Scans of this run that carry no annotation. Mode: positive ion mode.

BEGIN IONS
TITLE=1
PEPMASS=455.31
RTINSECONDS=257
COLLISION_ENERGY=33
327.30 100
411.40 55
437.37 42
311.30 14
367.25 14
328.35 13
436.44 10
385.50 10
446.46 7
412.51 7
423.28 6
419.28 6
422.32 6
438.39 5
309.28 5
323.21 5
384.73 4
257.19 4
END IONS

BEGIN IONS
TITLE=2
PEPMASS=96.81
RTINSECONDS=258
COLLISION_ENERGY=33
95.94 100
96.90 66
END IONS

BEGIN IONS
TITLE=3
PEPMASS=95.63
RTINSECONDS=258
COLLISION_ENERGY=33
96.01 100
94.96 47
END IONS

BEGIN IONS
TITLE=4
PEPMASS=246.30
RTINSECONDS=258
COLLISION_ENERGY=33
228.31 100
229.26 18
105.85 16
87.96 15
101.98 11
202.26 6
END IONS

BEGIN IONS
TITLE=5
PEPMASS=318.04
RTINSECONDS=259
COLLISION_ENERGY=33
283.06 100
265.15 87
185.07 79
247.25 60
300.35 6
167.17 6
END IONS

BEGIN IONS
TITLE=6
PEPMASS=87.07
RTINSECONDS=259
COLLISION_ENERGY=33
86.86 100
68.97 1
END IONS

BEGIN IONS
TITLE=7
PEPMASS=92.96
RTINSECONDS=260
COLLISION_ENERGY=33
92.99 100
60.93 1
74.01 1
74.93 1
59.95 1
END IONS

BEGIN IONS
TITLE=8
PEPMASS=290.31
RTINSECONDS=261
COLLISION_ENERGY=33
228.27 100
229.34 14
272.29 12
END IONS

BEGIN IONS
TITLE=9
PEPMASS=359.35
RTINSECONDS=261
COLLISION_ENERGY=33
313.24 100
317.33 26
314.23 15
312.19 13
316.34 6
318.29 4
END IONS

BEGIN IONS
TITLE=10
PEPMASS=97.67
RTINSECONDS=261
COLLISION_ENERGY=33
97.80 100
68.94 3
END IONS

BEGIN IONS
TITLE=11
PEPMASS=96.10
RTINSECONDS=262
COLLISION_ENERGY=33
95.92 100
94.95 39
END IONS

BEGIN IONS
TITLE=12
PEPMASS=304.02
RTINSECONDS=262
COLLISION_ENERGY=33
286.91 100
286.30 20
199.21 18
285.21 5
177.07 5
END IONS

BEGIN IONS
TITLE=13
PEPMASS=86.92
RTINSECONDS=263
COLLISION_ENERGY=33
86.89 100
68.96 1
END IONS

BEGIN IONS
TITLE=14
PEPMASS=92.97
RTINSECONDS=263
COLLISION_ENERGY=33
92.91 100
74.88 1
END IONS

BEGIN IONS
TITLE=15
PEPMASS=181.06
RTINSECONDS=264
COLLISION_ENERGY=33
162.85 100
135.14 87
134.00 80
133.02 59
145.01 13
106.96 10
120.99 10
94.90 9
139.00 9
132.29 7
123.03 6
148.99 5
153.13 4
164.01 4
END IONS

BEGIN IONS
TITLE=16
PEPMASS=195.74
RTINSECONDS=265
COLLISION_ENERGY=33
163.87 100
162.91 23
177.18 10
178.09 8
134.02 5
END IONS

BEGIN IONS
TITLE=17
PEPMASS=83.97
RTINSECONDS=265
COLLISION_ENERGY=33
83.96 100
83.02 7
END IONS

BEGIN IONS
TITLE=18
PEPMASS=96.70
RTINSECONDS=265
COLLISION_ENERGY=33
95.89 100
96.90 54
END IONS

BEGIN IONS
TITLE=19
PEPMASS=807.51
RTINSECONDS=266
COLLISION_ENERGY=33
645.39 100
775.46 63
613.42 41
684.36 20
522.52 6
652.35 4
END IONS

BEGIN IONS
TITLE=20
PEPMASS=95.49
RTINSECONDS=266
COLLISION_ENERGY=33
95.87 100
94.89 58
END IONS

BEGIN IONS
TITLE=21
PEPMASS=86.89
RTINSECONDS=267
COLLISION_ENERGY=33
86.85 100
68.90 1
END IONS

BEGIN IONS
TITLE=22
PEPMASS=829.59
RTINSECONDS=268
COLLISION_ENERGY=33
797.41 100
798.47 37
END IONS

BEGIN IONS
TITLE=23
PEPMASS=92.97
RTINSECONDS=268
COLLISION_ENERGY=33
92.98 100
60.85 3
74.91 1
END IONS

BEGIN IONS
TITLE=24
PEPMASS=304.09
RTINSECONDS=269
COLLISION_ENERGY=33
286.84 100
198.95 15
285.26 7
END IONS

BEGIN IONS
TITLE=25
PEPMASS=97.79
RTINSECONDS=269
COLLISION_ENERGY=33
97.82 100
68.83 2
54.99 1
END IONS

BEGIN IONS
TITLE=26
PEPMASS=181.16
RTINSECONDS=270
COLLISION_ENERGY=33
133.97 100
133.02 61
134.95 28
163.01 25
161.90 5
149.00 5
131.99 5
END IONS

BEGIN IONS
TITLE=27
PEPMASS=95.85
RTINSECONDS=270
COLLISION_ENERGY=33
95.89 100
94.97 44
END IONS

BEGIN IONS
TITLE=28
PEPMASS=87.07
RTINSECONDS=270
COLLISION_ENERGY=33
86.85 100
68.95 1
END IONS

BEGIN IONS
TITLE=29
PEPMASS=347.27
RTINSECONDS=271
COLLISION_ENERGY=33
330.24 100
329.52 24
END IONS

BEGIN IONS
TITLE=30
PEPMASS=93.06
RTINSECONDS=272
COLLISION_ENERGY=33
93.01 100
60.93 4
75.02 3
END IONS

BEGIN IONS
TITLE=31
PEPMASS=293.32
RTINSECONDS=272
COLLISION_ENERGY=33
247.11 100
229.12 16
275.26 9
219.29 4
END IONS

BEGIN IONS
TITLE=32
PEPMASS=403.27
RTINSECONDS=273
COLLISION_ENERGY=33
385.32 100
234.09 70
357.29 62
359.30 30
358.36 18
313.29 17
190.06 17
386.39 16
384.36 13
235.01 7
216.25 7
356.25 7
208.13 5
END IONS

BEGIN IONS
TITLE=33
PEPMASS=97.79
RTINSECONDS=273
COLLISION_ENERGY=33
97.92 100
68.81 3
54.92 2
94.94 1
END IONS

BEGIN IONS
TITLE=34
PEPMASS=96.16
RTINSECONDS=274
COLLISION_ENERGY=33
95.94 100
94.93 30
END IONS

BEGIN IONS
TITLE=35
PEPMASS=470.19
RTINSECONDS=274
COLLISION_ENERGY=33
453.26 100
END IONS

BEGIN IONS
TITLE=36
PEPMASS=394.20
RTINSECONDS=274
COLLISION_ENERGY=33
377.05 100
209.14 84
191.20 9
END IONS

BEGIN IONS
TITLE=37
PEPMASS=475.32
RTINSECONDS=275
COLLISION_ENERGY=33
457.53 100
431.33 60
456.37 35
444.30 27
347.46 25
428.25 24
458.44 17
418.01 15
432.44 13
441.68 12
405.31 12
455.24 10
295.42 10
430.39 9
443.13 9
384.54 8
439.41 8
200.09 8
281.25 7
452.06 7
462.23 6
423.14 6
END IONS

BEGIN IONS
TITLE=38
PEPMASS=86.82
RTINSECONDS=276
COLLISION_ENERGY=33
86.86 100
69.00 1
END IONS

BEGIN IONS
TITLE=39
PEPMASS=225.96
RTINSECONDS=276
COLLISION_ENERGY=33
209.01 100
END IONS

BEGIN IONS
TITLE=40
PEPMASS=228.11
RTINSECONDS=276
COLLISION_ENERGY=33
210.17 100
END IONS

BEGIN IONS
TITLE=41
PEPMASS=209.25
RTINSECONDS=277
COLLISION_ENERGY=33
133.93 100
134.94 61
132.99 17
136.00 9
END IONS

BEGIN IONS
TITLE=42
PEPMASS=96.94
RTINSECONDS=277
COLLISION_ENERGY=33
96.91 100
69.02 4
54.86 2
END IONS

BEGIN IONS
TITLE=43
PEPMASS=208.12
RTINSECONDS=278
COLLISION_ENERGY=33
134.08 100
135.02 26
133.07 25
END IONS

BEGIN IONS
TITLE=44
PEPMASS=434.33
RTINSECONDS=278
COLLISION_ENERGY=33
233.19 100
415.40 91
232.13 89
416.37 66
225.02 62
226.10 55
307.30 49
401.27 49
417.42 44
397.29 43
294.31 33
353.60 32
313.29 26
209.25 25
389.45 25
388.45 23
234.24 23
399.27 22
293.26 19
323.07 18
306.19 16
320.96 16
END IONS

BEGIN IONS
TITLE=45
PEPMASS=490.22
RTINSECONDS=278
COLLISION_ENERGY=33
473.23 100
END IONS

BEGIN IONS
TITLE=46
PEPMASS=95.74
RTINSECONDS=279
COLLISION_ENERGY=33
95.92 100
94.99 49
END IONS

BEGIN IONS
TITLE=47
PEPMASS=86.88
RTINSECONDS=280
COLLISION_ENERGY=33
86.86 100
85.93 81
END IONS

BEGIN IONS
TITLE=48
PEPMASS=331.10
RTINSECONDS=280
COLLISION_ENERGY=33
313.30 100
312.36 50
314.23 49
257.20 44
295.10 28
285.27 27
122.07 14
267.24 12
299.29 11
104.99 9
298.28 9
284.21 8
254.80 7
303.35 6
208.86 6
270.96 5
134.02 5
287.19 5
245.11 5
270.20 5
274.24 5
302.18 5
END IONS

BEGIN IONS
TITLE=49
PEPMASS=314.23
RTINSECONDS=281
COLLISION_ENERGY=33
191.98 100
135.02 56
193.01 40
133.97 38
132.90 5
282.21 5
END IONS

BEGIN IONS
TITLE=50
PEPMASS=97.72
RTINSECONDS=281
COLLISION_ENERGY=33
97.84 100
68.82 4
54.92 3
END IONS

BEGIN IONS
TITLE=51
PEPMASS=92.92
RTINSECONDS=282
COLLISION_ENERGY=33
92.91 100
61.90 1
74.10 1
END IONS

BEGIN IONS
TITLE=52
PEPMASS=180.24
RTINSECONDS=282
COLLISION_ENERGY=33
133.99 100
132.93 74
162.96 60
134.93 20
161.91 9
131.92 7
160.99 6
END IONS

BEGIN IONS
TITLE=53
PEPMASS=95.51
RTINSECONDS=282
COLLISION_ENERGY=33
95.96 100
94.95 52
END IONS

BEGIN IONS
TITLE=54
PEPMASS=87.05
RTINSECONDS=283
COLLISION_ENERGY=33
86.95 100
68.99 1
END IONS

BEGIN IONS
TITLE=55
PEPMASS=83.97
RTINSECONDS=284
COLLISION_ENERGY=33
83.91 100
83.04 9
END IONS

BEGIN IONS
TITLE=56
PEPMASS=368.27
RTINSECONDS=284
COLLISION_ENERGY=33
293.22 100
351.20 10
333.25 7
350.22 6
END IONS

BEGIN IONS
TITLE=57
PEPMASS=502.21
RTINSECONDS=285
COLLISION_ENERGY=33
287.25 100
269.26 39
305.20 15
449.43 12
467.18 11
286.61 6
229.15 6
484.32 5
203.12 5
259.15 5
431.41 4
END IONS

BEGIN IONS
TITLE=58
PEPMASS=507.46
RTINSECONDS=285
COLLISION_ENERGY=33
327.41 100
329.37 27
460.45 26
328.43 24
489.46 20
461.47 19
203.00 17
309.28 7
490.56 6
330.49 5
END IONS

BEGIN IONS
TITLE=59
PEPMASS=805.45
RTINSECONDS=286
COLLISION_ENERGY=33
773.32 100
643.40 100
611.36 75
END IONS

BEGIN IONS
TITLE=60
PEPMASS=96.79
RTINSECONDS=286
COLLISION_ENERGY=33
95.79 100
96.87 59
END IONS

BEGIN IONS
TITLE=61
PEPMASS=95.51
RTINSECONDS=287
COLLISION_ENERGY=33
95.90 100
94.92 56
END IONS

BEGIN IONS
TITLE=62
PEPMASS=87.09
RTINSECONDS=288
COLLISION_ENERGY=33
86.90 100
85.92 63
END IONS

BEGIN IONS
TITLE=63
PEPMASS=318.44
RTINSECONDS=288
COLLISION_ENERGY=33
256.28 100
257.38 16
300.33 11
END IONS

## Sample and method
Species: Nicotiana tabacum
Material: leaf
Method: LC-MS positive ion mode, Thermo LTQ
Strain: White Burley
Title: M-CMV infected Nicotiana tabacum
Repository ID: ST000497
